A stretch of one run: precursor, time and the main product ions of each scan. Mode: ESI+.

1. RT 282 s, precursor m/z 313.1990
131.0480|3.8 / 137.1279|5.4 / 145.0633|5.4 / 149.0563|13.3 / 187.0199|5.7 / 222.0461|7.3 / 254.0288|4.6 / 264.0864|4.6 / 275.2042|6.0 / 282.0483|5.7 / 299.0626|7.6 / 313.1992|100.0

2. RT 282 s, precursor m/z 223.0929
144.9738|5.8 / 149.1340|11.6 / 182.9803|7.0 / 223.0961|100.0

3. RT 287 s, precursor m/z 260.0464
143.0860|4.6 / 158.0214|10.8 / 163.0385|4.6 / 167.0309|8.9 / 167.0603|5.0 / 170.8876|4.8 / 185.0099|7.9 / 186.0289|23.3 / 190.9987|11.2 / 195.0332|30.2 / 196.0274|5.4 / 196.9734|6.2 / 198.1128|8.7 / 205.0267|11.4 / 207.0203|11.9 / 208.0295|4.8 / 208.9694|5.2 / 209.0115|12.5 / 223.0676|21.0 / 224.0173|7.3 / 224.0672|21.6 / 224.9939|11.2 / 225.0438|46.1 / 226.0435|12.5 / 227.0556|7.7 / 232.0485|6.4 / 243.0029|11.6 / 260.0489|100.0

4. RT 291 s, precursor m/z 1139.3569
365.0640|6.9 / 380.0883|4.4 / 395.1107|100.0 / 396.1143|17.4 / 397.1161|3.0 / 767.2319|16.3 / 768.2380|6.5

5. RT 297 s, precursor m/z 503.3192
133.1037|2.9 / 162.1327|2.0 / 170.0650|4.8 / 191.0121|2.3 / 192.0963|2.8 / 228.0558|3.9 / 233.1696|1.8 / 252.9222|2.3 / 255.1327|1.9 / 281.0440|2.8 / 293.0885|2.3 / 297.0498|2.0 / 301.2289|3.7 / 321.1325|1.4 / 329.0705|2.7 / 340.1174|2.8 / 344.0967|3.7 / 355.0574|2.4 / 378.8665|2.4 / 387.2318|2.3 / 397.1266|2.6 / 413.2238|1.8 / 483.3476|2.6 / 500.2146|2.4 / 501.3011|14.8 / 503.3187|100.0

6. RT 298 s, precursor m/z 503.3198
89.0402|2.8 / 185.0698|2.5 / 201.0085|1.5 / 209.1505|2.1 / 221.1873|1.7 / 235.1389|2.2 / 301.0611|1.6 / 311.1008|2.1 / 313.1348|1.4 / 314.1442|1.8 / 319.1375|2.1 / 332.6898|1.3 / 345.8667|2.4 / 356.8315|1.5 / 361.0032|1.9 / 368.0753|2.1 / 368.2464|2.1 / 369.2448|2.8 / 373.1473|2.4 / 428.1256|2.0 / 457.2133|2.1 / 476.1841|1.5 / 477.2556|1.6 / 485.8499|2.0 / 492.7649|2.1 / 500.9987|1.5 / 501.3000|9.2 / 503.3207|100.0

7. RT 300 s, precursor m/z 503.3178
148.9008|1.8 / 189.0078|2.3 / 233.1811|1.8 / 240.1511|2.4 / 268.8122|2.7 / 314.9550|2.6 / 333.2376|1.8 / 384.9605|1.7 / 395.1729|1.3 / 406.2413|1.9 / 444.9725|1.7 / 445.2754|2.7 / 455.3065|1.8 / 466.1558|2.6 / 483.3397|1.5 / 484.3476|1.7 / 501.2794|1.4 / 503.3198|100.0

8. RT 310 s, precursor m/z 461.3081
247.9370|5.5 / 249.0579|3.6 / 313.1963|3.4 / 338.1343|2.9 / 344.0974|4.8 / 345.1224|2.9 / 359.0316|4.2 / 359.9180|4.8 / 361.0911|5.3 / 391.0628|5.5 / 414.9716|3.2 / 430.8448|5.5 / 444.1566|2.9 / 449.2365|2.5 / 454.4773|2.1 / 459.2873|12.6 / 459.3155|9.0 / 459.4150|2.1 / 461.3093|100.0

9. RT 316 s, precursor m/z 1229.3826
395.0745|19.0 / 396.0779|4.8 / 410.0981|5.7 / 425.1211|100.0 / 426.1253|22.4 / 427.1282|4.0 / 827.2542|22.3 / 828.2542|7.8 / 829.2628|2.3

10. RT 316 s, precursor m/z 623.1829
212.0336|12.2 / 243.1201|11.8 / 274.9304|13.8 / 314.0089|10.2 / 320.2769|12.6 / 322.2162|14.6 / 343.2740|15.0 / 368.0401|14.6 / 373.0948|10.6 / 376.7827|15.0 / 384.7632|17.9 / 386.0668|13.0 / 391.0909|13.0 / 392.0724|19.9 / 393.0824|14.2 / 394.0755|12.2 / 400.0768|10.2 / 401.0746|57.7 / 402.0619|13.0 / 403.1546|13.4 / 404.3333|10.2 / 407.0899|11.4 / 410.0757|18.7 / 416.0965|37.4 / 428.0996|10.2 / 451.0707|11.0 / 609.6617|15.4 / 623.1786|100.0

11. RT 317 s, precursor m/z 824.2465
395.0750|25.4 / 396.0771|5.3 / 410.1007|9.1 / 425.1223|100.0 / 426.1241|17.1 / 623.1763|3.7 / 623.6763|2.7

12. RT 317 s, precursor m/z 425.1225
204.9484|1.9 / 276.2369|1.7 / 286.0831|2.3 / 286.1719|2.3 / 296.1347|1.8 / 306.0193|4.7 / 343.1187|3.1 / 344.1987|2.7 / 350.0822|2.6 / 365.0964|10.3 / 380.0353|3.0 / 391.0301|3.2 / 393.0768|2.5 / 393.1086|3.3 / 395.0732|64.2 / 396.0775|8.6 / 396.1201|2.2 / 397.0703|2.5 / 403.0651|2.6 / 410.0993|4.3 / 411.1059|1.4 / 415.5005|1.8 / 417.0997|2.1 / 422.0043|1.9 / 425.1240|100.0

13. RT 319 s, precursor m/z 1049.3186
335.0536|6.6 / 350.0744|2.6 / 365.0995|100.0 / 366.1010|22.6 / 367.0994|2.5 / 707.2120|18.4 / 708.2172|6.5

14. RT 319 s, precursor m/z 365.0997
97.0645|7.7 / 131.0004|5.0 / 145.0837|3.5 / 175.1053|6.0 / 194.0394|5.2 / 194.9484|6.2 / 211.0856|4.5 / 227.1367|5.7 / 275.1930|6.2 / 289.1375|3.2 / 303.1644|6.0 / 315.0462|3.5 / 317.1793|4.0 / 319.1428|9.9 / 333.0079|3.0 / 335.0482|8.0 / 348.1394|7.0 / 349.2407|10.9 / 350.0766|9.7 / 357.9276|5.5 / 365.1024|100.0

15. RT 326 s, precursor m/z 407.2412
146.0298|4.8 / 201.1654|5.9 / 225.1462|5.4 / 249.2518|6.7 / 264.0670|5.4 / 296.1586|6.4 / 299.1037|6.7 / 322.0529|5.1 / 331.0761|5.9 / 333.2185|3.2 / 365.0844|4.6 / 374.0873|5.4 / 381.0631|8.3 / 386.8575|7.5 / 389.2500|6.7 / 405.1079|5.9 / 405.2334|4.8 / 407.2424|100.0

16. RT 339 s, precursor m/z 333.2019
149.0104|10.3 / 207.1109|9.4 / 247.0489|9.9 / 289.0541|9.0 / 300.0674|7.7 / 309.1469|9.4 / 316.2082|7.7 / 326.7017|10.3 / 329.8038|6.0 / 331.1773|7.3 / 333.2023|100.0

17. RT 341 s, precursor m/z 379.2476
159.1144|8.6 / 185.0196|10.2 / 231.0606|6.0 / 251.1819|6.4 / 287.0634|6.0 / 304.1160|12.0 / 328.1185|6.8 / 332.0839|7.5 / 342.0755|7.9 / 347.0777|4.5 / 347.0978|7.1 / 348.0837|9.0 / 359.6508|13.5 / 363.0981|8.3 / 364.1007|10.5 / 375.7482|5.3 / 377.1010|9.8 / 377.2133|15.4 / 377.7284|5.6 / 379.2455|100.0

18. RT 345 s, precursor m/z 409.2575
109.0660|5.5 / 201.9084|7.5 / 204.0498|4.5 / 210.0360|7.2 / 243.0360|11.5 / 285.0922|3.7 / 350.8714|5.0 / 380.0811|4.5 / 389.1190|3.0 / 409.2576|100.0

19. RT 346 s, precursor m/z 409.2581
133.0627|11.8 / 134.0129|8.6 / 139.1056|5.0 / 144.0871|9.1 / 177.0517|8.1 / 223.9094|11.8 / 259.0355|13.1 / 286.9358|7.2 / 299.0056|9.1 / 308.1926|10.4 / 319.1014|10.4 / 329.9345|10.4 / 337.2203|10.4 / 389.0742|9.1 / 391.2397|6.8 / 407.2040|10.9 / 409.2600|100.0

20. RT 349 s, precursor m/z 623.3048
131.0896|2.7 / 277.3475|2.7 / 323.1464|100.0 / 324.1476|26.7 / 325.1669|2.9 / 469.0294|2.2 / 568.5397|2.1 / 602.0657|2.8 / 620.4532|2.3 / 621.4190|63.5 / 621.5028|3.0

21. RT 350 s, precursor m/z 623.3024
80.9475|3.2 / 302.0416|2.1 / 306.2101|2.0 / 323.1066|3.3 / 323.1441|33.0 / 324.1509|9.6 / 421.0337|2.4 / 429.8574|2.1 / 621.1647|2.5 / 621.3062|3.4 / 621.4161|100.0 / 621.4963|2.3

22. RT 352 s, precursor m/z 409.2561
101.0963|7.7 / 148.8860|6.1 / 199.0040|7.1 / 217.1762|4.5 / 227.1313|5.3 / 242.0349|6.6 / 249.0751|7.9 / 267.0699|5.0 / 276.0220|4.2 / 303.1112|6.1 / 312.1432|6.3 / 349.1718|7.9 / 350.1444|4.5 / 367.1761|4.0 / 377.9999|7.1 / 389.1749|10.8 / 407.2207|4.7 / 409.2573|100.0

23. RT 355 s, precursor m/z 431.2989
128.9624|6.4 / 229.0035|9.2 / 254.1162|6.8 / 259.1662|4.0 / 264.0384|6.1 / 273.1304|5.8 / 283.1209|5.8 / 317.9128|8.9 / 367.2256|4.9 / 374.1092|9.2 / 375.1877|6.8 / 383.0337|5.8 / 431.2960|100.0

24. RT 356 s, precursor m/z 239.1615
121.0638|15.5 / 147.0475|9.5 / 149.0591|11.6 / 149.9570|7.7 / 160.0217|9.9 / 167.1023|8.1 / 169.9879|11.3 / 178.1095|4.9 / 180.0761|12.3 / 188.0663|4.2 / 192.0842|9.9 / 193.1224|9.5 / 195.1005|28.9 / 197.0366|9.2 / 199.0610|9.5 / 211.0269|6.0 / 215.0257|6.7 / 218.0088|8.1 / 218.0877|12.3 / 222.9898|7.0 / 223.0547|7.7 / 229.0824|7.0 / 237.1873|7.4 / 239.1614|100.0

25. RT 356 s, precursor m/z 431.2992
142.0946|6.0 / 146.0237|4.8 / 147.0822|6.7 / 275.1059|5.5 / 308.0104|3.1 / 316.0698|4.8 / 316.1100|7.7 / 321.9947|4.6 / 329.0919|4.6 / 332.0338|5.1 / 338.9520|6.5 / 343.1512|6.7 / 354.8743|3.9 / 393.0374|6.3 / 403.0183|5.3 / 429.1297|4.6 / 429.2374|4.6 / 429.2778|19.5 / 431.3015|100.0

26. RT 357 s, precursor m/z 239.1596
97.0664|13.0 / 137.0331|14.4 / 137.0805|10.3 / 141.9802|10.3 / 150.0636|9.9 / 153.0620|11.7 / 153.0883|10.3 / 156.0692|13.5 / 169.0457|9.0 / 179.0344|9.9 / 181.0803|9.4 / 186.0450|10.3 / 193.1250|16.6 / 195.0488|4.9 / 195.1000|9.0 / 218.0068|10.8 / 239.1609|100.0

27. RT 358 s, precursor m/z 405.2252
186.0465|6.1 / 193.0174|6.3 / 195.1126|5.1 / 205.1213|8.1 / 213.0386|5.1 / 228.9046|4.3 / 229.0625|6.6 / 244.0418|7.1 / 283.1459|5.3 / 290.0412|4.3 / 316.0551|5.1 / 317.0240|5.1 / 318.0373|4.5 / 329.0711|4.5 / 330.0771|5.1 / 333.0493|4.5 / 339.2235|6.1 / 341.0020|7.3 / 344.0901|4.3 / 347.0785|28.3 / 357.0548|12.6 / 369.2838|7.3 / 372.0786|5.8 / 373.0854|4.5 / 375.0645|21.2 / 376.0686|4.3 / 390.0914|13.6 / 405.2220|100.0

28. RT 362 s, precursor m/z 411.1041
177.0478|7.7 / 232.8769|6.3 / 236.1046|4.9 / 246.1785|7.0 / 258.0785|8.4 / 269.0643|8.1 / 287.1272|8.4 / 321.1785|9.1 / 339.1119|10.9 / 355.0643|9.1 / 355.1084|6.3 / 367.0687|5.6 / 367.1746|7.4 / 381.0573|8.1 / 387.1207|7.0 / 389.1213|12.3 / 409.1860|5.3 / 409.2655|17.5 / 409.3159|5.6 / 411.1082|100.0

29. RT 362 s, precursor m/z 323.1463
109.0658|6.5 / 110.0343|5.7 / 240.8166|6.8 / 268.9308|5.1 / 269.0459|6.8 / 278.9362|4.8 / 291.0416|7.7 / 321.2231|5.7 / 323.1468|100.0

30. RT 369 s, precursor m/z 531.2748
91.0549|4.2 / 104.0580|3.7 / 111.0450|3.0 / 116.0715|2.5 / 117.0678|2.8 / 119.0857|100.0 / 133.0641|9.1 / 134.0668|4.7 / 136.0857|5.8 / 142.0761|4.3 / 144.9590|2.8 / 159.1180|4.2 / 179.0734|3.3 / 181.0929|2.8 / 245.0865|2.9 / 260.0005|2.9 / 263.1262|20.2 / 269.9312|2.6 / 296.0792|2.6 / 305.1467|2.8 / 375.9088|3.3 / 397.2067|8.3 / 411.1839|4.3 / 487.1519|4.2 / 489.1332|2.6 / 499.1564|3.0 / 529.3545|2.9 / 531.2798|14.5

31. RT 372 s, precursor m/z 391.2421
121.1063|11.4 / 135.0430|11.4 / 149.0592|15.0 / 153.0200|9.4 / 169.0834|12.2 / 214.9504|11.4 / 215.0151|8.5 / 229.0242|9.8 / 268.0429|10.6 / 280.1003|7.7 / 304.0289|10.2 / 315.0813|9.4 / 322.0527|8.5 / 331.0798|19.9 / 344.8920|8.1 / 350.2279|13.0 / 352.8430|9.4 / 355.0915|7.7 / 356.0842|13.8 / 356.9933|12.6 / 359.0726|52.8 / 361.1520|13.8 / 374.1077|11.4 / 383.6598|13.0 / 386.9836|7.7 / 389.1202|100.0 / 389.1883|8.9 / 391.2469|83.7

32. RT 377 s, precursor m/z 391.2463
98.8948|1.0 / 192.8465|1.4 / 197.0067|1.2 / 221.0469|1.4 / 233.1132|1.7 / 244.0553|2.2 / 258.0456|2.8 / 259.1905|2.4 / 270.9135|1.0 / 285.0141|1.6 / 290.0472|1.3 / 291.1621|1.6 / 295.8936|3.0 / 297.9698|1.6 / 299.0899|1.2 / 331.0816|2.4 / 347.6729|2.2 / 353.9970|1.3 / 354.9906|1.4 / 356.0878|3.1 / 357.2022|1.4 / 368.7124|1.3 / 368.8778|1.6 / 372.2531|1.2 / 379.0049|1.9 / 382.1913|1.9 / 389.1233|25.8 / 391.2459|100.0

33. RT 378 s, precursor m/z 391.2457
105.0666|1.9 / 128.9164|2.3 / 203.1529|2.0 / 208.0397|2.0 / 215.0196|2.1 / 234.1098|2.5 / 275.1222|3.5 / 280.0340|2.4 / 285.0484|2.0 / 292.1997|2.0 / 298.0747|2.1 / 309.1312|3.4 / 313.0657|4.4 / 322.8608|1.8 / 325.1406|2.4 / 331.0782|2.5 / 335.2291|2.9 / 343.8373|2.3 / 351.2359|2.5 / 355.0865|2.1 / 359.0799|2.2 / 361.9429|3.7 / 362.0685|2.6 / 368.3534|2.6 / 371.1280|2.9 / 371.9948|2.7 / 389.1233|13.0 / 391.2467|100.0

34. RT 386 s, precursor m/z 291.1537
127.0366|7.3 / 148.9132|8.3 / 154.9950|9.7 / 178.9593|7.3 / 205.0974|8.3 / 206.1814|9.4 / 238.1082|5.2 / 248.0073|8.0 / 250.0039|8.7 / 250.9249|6.9 / 263.1251|10.8 / 265.1397|7.3 / 272.1242|6.2 / 274.2390|8.3 / 277.0750|10.8 / 281.1030|8.3 / 285.0086|6.9 / 285.0874|4.9 / 291.1568|100.0

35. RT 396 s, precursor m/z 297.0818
93.0677|61.4 / 99.0842|34.9 / 209.0134|41.0 / 215.1296|28.9 / 227.0189|53.0 / 228.9920|32.5 / 240.9288|15.7 / 241.0173|26.5 / 248.9531|28.9 / 265.0047|27.7 / 266.0289|41.0 / 266.9987|59.0 / 267.9960|20.5 / 268.0302|22.9 / 269.9765|26.5 / 270.2832|18.1 / 279.0751|19.3 / 281.0522|68.7 / 282.0508|68.7 / 283.0301|100.0 / 285.0289|32.5 / 286.0875|25.3

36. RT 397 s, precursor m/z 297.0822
199.1107|10.7 / 207.0331|23.8 / 225.0351|27.1 / 225.1124|18.0 / 227.0238|26.2 / 265.0201|18.8 / 266.0155|21.3 / 266.9975|100.0 / 268.0020|13.1 / 270.9845|13.1 / 276.2014|23.8 / 278.1901|27.1 / 278.2240|15.6 / 281.0454|43.4 / 282.0569|29.5 / 283.0251|54.1 / 285.0305|13.1

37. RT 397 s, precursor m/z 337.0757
112.9798|4.3 / 165.0925|5.9 / 186.0259|15.1 / 203.0654|6.1 / 226.0404|7.2 / 232.0093|6.6 / 255.0640|4.1 / 263.1417|5.4 / 274.1926|6.1 / 291.1918|5.6 / 319.2223|4.6 / 335.1787|3.8 / 337.0720|100.0

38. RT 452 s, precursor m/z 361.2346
191.0201|3.6 / 210.9647|5.1 / 232.9245|3.0 / 249.2184|6.5 / 263.1381|3.6 / 275.9265|4.5 / 282.0061|5.3 / 290.1888|5.5 / 297.0140|5.3 / 308.9049|4.3 / 321.0321|4.0 / 336.2889|2.8 / 344.0668|6.9 / 356.9705|2.2 / 359.1226|10.7 / 359.1879|13.2 / 361.2377|100.0

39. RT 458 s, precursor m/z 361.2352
203.1749|4.4 / 211.0635|4.7 / 221.1534|3.1 / 234.9308|7.1 / 237.9318|3.4 / 276.1310|3.7 / 286.1262|5.5 / 313.2928|8.9 / 326.0732|6.5 / 359.1104|6.3 / 359.2136|5.5 / 361.2344|100.0

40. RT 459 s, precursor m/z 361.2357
126.1202|4.0 / 190.9596|9.2 / 217.1575|6.6 / 223.1338|13.9 / 237.0856|9.5 / 249.1463|6.2 / 302.0336|8.4 / 333.8726|8.4 / 343.0657|7.3 / 359.1420|5.1 / 361.2381|100.0

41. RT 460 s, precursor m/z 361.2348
117.0675|8.7 / 171.1213|7.3 / 202.0271|5.1 / 223.1307|7.3 / 228.8900|5.9 / 258.0518|7.6 / 258.1141|5.6 / 278.2206|4.8 / 297.8590|4.5 / 298.0775|4.2 / 315.1122|9.3 / 331.8961|4.5 / 332.0484|10.4 / 361.2381|100.0

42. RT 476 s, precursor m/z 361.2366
190.0153|6.0 / 190.0456|7.7 / 270.8843|5.6 / 295.1297|10.2 / 327.0814|4.9 / 335.8736|6.0 / 357.9585|12.3 / 359.0504|6.0 / 359.2242|46.1 / 359.2649|5.6 / 361.2384|100.0

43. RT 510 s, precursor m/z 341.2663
81.0708|11.4 / 127.0767|4.8 / 160.1258|5.1 / 163.0772|2.4 / 178.0571|3.0 / 197.1523|3.0 / 211.0644|2.8 / 211.1138|2.2 / 212.2505|1.9 / 215.0907|2.5 / 221.1169|5.2 / 238.0184|4.9 / 249.0828|3.4 / 269.1325|2.1 / 273.1046|4.0 / 339.2861|4.5 / 341.2650|100.0

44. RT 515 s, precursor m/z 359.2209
81.0694|7.7 / 84.0442|7.7 / 189.0291|10.0 / 205.9294|7.4 / 222.0036|7.7 / 264.0087|7.7 / 277.1444|7.4 / 279.9358|7.4 / 296.9311|4.7 / 299.0235|6.0 / 301.1386|8.0 / 313.8994|9.7 / 352.8747|5.7 / 359.2175|100.0

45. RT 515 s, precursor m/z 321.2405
105.0714|11.8 / 147.0847|10.4 / 175.1497|10.9 / 189.0435|9.5 / 197.0107|11.8 / 202.0384|10.9 / 202.1006|9.5 / 207.2080|8.6 / 218.0487|10.0 / 221.1050|10.9 / 230.1629|11.8 / 243.9942|11.8 / 255.2409|9.5 / 275.2019|35.3 / 276.1952|16.7 / 283.0211|12.2 / 288.0847|17.2 / 289.1342|14.0 / 290.9663|9.5 / 293.2429|13.6 / 294.2467|10.9 / 301.1722|11.3 / 303.2316|10.0 / 308.1093|10.4 / 310.0817|9.5 / 313.1127|22.6 / 319.2166|9.5 / 321.2436|100.0

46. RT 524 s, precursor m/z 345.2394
111.1154|7.7 / 217.8723|10.5 / 239.0213|5.3 / 280.6897|10.1 / 288.0156|10.5 / 345.2388|100.0

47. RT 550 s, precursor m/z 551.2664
268.0472|4.3 / 318.9488|4.9 / 391.1862|4.8 / 404.1702|6.4 / 405.9358|4.4 / 407.2240|8.9 / 420.2273|7.4 / 420.2593|3.9 / 421.2010|4.0 / 421.2451|6.9 / 422.2470|4.2 / 433.2033|9.7 / 434.2263|9.0 / 435.2159|6.6 / 447.2251|4.8 / 449.2314|8.6 / 450.2387|5.8 / 460.2263|4.0 / 461.1987|5.3 / 492.2153|4.4 / 521.2483|13.9 / 522.2477|4.3 / 522.2803|5.3 / 523.2730|3.7 / 533.2579|6.6 / 534.2731|6.5 / 549.2518|86.7 / 551.2642|100.0

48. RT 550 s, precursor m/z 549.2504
315.9779|2.6 / 326.1664|2.4 / 375.1894|2.6 / 378.1801|3.5 / 391.1982|2.4 / 392.2042|4.2 / 405.1994|4.0 / 415.1974|3.2 / 418.1739|2.8 / 419.1985|4.3 / 421.2369|4.3 / 432.2305|2.8 / 433.2012|7.6 / 434.2057|3.2 / 448.2252|3.5 / 449.2264|4.3 / 449.2882|2.2 / 475.2090|2.3 / 481.2834|2.1 / 485.0182|2.7 / 487.3027|3.8 / 494.7979|4.2 / 508.9235|2.1 / 521.2524|10.2 / 523.2712|2.3 / 524.8414|2.7 / 534.2321|5.0 / 549.2535|100.0

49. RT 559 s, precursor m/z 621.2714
378.1665|2.5 / 405.2074|4.1 / 417.1743|4.4 / 431.1917|2.3 / 432.1895|2.5 / 433.1962|3.0 / 445.1987|3.8 / 446.2072|6.9 / 447.2244|3.0 / 448.2183|2.7 / 459.1811|2.6 / 461.1905|4.9 / 474.2083|4.3 / 475.2205|3.3 / 476.2118|2.3 / 491.2056|3.5 / 503.2701|2.3 / 505.2191|2.7 / 519.2404|4.0 / 521.2463|3.9 / 522.2515|2.3 / 547.2361|4.0 / 548.2384|6.0 / 549.2455|6.8 / 593.2815|7.8 / 594.2562|2.3 / 594.2870|3.3 / 621.2696|100.0

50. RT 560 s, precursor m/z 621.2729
203.1014|2.3 / 265.1229|1.7 / 273.1264|2.6 / 393.2127|1.7 / 403.1895|2.0 / 405.2182|1.8 / 417.1732|2.8 / 419.2141|1.7 / 431.1960|2.4 / 433.2044|3.5 / 435.2211|1.8 / 436.2314|2.0 / 442.7620|1.8 / 447.1783|1.8 / 447.2228|4.5 / 461.1897|2.1 / 476.2228|2.8 / 491.2407|2.9 / 493.2570|2.6 / 519.2365|2.2 / 521.2137|1.9 / 521.2545|2.2 / 547.2363|10.3 / 548.2417|2.4 / 549.2510|4.6 / 593.2712|8.6 / 619.2493|2.4 / 621.2714|100.0

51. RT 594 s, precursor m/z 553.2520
152.0403|3.9 / 238.0245|3.1 / 257.8406|3.1 / 269.8851|2.7 / 345.2234|3.9 / 389.1787|3.5 / 441.4849|2.7 / 481.4985|4.0 / 483.9035|2.3 / 527.9948|3.2 / 529.6064|3.4 / 553.2537|100.0

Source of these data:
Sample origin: Citrus sinensis
MS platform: maXis 4G
Run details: extract: ethanol (100%); material: leaf
Title: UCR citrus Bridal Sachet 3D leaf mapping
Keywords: citrus, orange, HLB, greening, leaf
